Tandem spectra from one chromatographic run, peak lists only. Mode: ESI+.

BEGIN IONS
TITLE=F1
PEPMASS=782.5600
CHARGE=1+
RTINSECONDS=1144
723.611 100
184.036 58
722.651 43
599.608 25
598.697 18
724.473 5
721.512 3
496.507 3
597.629 2
END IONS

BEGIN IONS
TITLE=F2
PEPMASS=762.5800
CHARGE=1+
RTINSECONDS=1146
184.073 100
186.078 45
185.077 44
187.081 11
125.000 5
127.004 2
END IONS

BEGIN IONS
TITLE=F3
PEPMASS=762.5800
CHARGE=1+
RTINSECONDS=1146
184.035 100
186.049 62
185.044 62
187.064 13
188.149 2
END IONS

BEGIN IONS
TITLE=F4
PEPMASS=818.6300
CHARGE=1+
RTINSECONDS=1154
184.017 100
760.598 85
780.582 21
759.589 17
781.681 14
633.756 8
786.771 6
677.585 4
184.911 3
758.604 3
583.697 3
631.601 2
END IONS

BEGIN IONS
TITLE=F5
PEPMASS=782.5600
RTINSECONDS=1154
184.073 100
146.982 18
599.492 16
598.488 15
723.484 13
782.560 10
722.480 9
577.510 5
576.507 5
597.487 3
END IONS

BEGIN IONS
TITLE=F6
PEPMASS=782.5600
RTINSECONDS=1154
722.596 100
723.554 54
184.083 35
598.538 18
721.818 14
599.558 9
597.565 3
END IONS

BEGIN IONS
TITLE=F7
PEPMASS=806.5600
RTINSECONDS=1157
623.501 100
747.493 57
146.982 50
806.567 35
601.518 28
184.073 7
465.238 3
END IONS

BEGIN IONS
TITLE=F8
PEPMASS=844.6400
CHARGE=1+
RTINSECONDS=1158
786.644 100
806.571 48
785.575 19
807.597 17
773.686 8
184.020 7
812.759 2
787.993 2
815.046 2
END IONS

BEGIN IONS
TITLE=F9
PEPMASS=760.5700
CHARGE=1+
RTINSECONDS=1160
184.071 100
185.054 26
186.062 11
END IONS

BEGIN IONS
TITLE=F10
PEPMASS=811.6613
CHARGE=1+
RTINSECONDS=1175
754.679 100
184.063 47
627.580 16
185.070 12
753.700 7
186.154 5
671.584 2
END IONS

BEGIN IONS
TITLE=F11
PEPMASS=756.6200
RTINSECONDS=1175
184.009 100
185.009 35
186.011 26
187.032 3
END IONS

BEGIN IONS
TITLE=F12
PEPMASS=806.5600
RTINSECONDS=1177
623.501 100
747.494 55
146.982 41
806.568 33
601.519 24
184.073 3
491.253 3
END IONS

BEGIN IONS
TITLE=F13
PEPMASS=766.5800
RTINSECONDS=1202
625.569 100
706.567 37
707.535 23
184.069 16
705.625 4
END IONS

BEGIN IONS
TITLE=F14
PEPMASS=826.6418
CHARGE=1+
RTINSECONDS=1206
768.730 100
767.797 61
603.628 25
184.165 23
766.880 20
462.442 16
794.782 15
808.901 14
796.689 10
765.675 9
546.334 8
602.366 8
524.315 8
791.638 8
685.063 7
685.684 6
586.523 6
786.615 6
528.212 5
522.465 5
631.089 5
739.713 5
782.741 5
279.195 4
681.717 4
534.366 4
498.357 4
641.470 4
758.709 3
516.357 3
663.703 3
495.389 3
703.789 3
629.827 3
543.372 3
619.745 3
END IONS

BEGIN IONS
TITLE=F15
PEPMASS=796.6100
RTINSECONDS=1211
184.084 100
736.574 18
185.092 17
737.573 8
612.600 4
186.054 3
613.671 2
END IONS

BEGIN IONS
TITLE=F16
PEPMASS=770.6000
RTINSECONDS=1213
184.035 100
185.026 22
186.030 6
629.663 6
END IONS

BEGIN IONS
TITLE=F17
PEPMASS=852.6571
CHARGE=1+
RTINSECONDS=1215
794.792 100
793.916 52
768.610 22
735.729 17
792.747 16
770.613 15
767.337 14
490.484 14
795.824 9
757.029 7
609.565 7
669.695 6
817.291 6
524.378 6
465.426 5
217.100 5
771.532 5
629.480 5
832.613 4
834.537 4
489.580 4
791.828 4
184.077 4
769.617 4
627.512 4
835.411 3
816.473 3
711.631 3
751.542 3
625.422 3
762.690 3
610.624 3
478.652 3
464.561 2
814.539 2
550.573 2
END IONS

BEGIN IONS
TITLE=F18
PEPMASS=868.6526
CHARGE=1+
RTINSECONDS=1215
184.073 100
579.278 8
347.264 8
667.417 8
795.517 8
613.348 7
289.057 7
398.471 7
400.691 7
173.172 6
713.176 6
144.027 6
END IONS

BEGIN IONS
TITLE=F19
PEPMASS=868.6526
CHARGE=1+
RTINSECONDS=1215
810.571 100
809.562 9
808.431 4
683.710 3
783.696 3
490.378 3
184.102 2
612.301 2
END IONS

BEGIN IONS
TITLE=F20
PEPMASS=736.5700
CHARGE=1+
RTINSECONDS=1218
184.073 100
185.077 25
186.078 11
125.000 4
END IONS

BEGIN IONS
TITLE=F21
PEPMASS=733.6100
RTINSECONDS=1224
184.073 100
185.077 27
186.078 10
125.000 2
END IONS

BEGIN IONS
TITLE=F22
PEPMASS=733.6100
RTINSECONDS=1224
184.074 100
185.032 27
186.055 15
715.669 15
END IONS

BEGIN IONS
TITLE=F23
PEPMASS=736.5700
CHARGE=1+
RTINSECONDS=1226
184.067 100
185.080 30
186.097 10
END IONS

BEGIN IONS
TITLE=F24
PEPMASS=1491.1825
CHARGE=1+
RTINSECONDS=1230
944.625 100
943.629 88
760.586 72
761.590 71
731.615 54
732.602 45
774.659 9
775.632 8
745.692 4
746.652 3
713.620 2
1433.159 2
END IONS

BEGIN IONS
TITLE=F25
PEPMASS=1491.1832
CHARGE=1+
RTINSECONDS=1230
943.654 100
760.615 69
731.633 51
774.716 9
745.616 3
END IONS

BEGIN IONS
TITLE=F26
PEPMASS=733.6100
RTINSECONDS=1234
184.073 100
185.077 27
186.078 11
END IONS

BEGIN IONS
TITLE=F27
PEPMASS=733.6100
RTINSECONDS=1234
184.041 100
185.032 29
715.662 14
186.020 12
END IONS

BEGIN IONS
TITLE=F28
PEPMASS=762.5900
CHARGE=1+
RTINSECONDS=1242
184.062 100
185.083 30
186.062 10
END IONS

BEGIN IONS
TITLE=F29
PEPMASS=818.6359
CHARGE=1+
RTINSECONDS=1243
760.634 100
759.685 27
184.032 17
676.238 15
677.659 12
677.034 9
505.557 7
504.306 6
666.059 6
552.449 4
506.360 4
507.253 3
616.539 2
END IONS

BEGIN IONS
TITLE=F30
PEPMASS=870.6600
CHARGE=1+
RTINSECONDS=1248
812.628 100
832.625 17
811.654 13
833.659 8
810.682 3
END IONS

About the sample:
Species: Homo sapiens
Instrument: LTQ Velos ETD
Method: LC-MS/MS lipidomics, positive mode
Clinical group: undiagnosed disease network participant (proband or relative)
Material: blood plasma
Study: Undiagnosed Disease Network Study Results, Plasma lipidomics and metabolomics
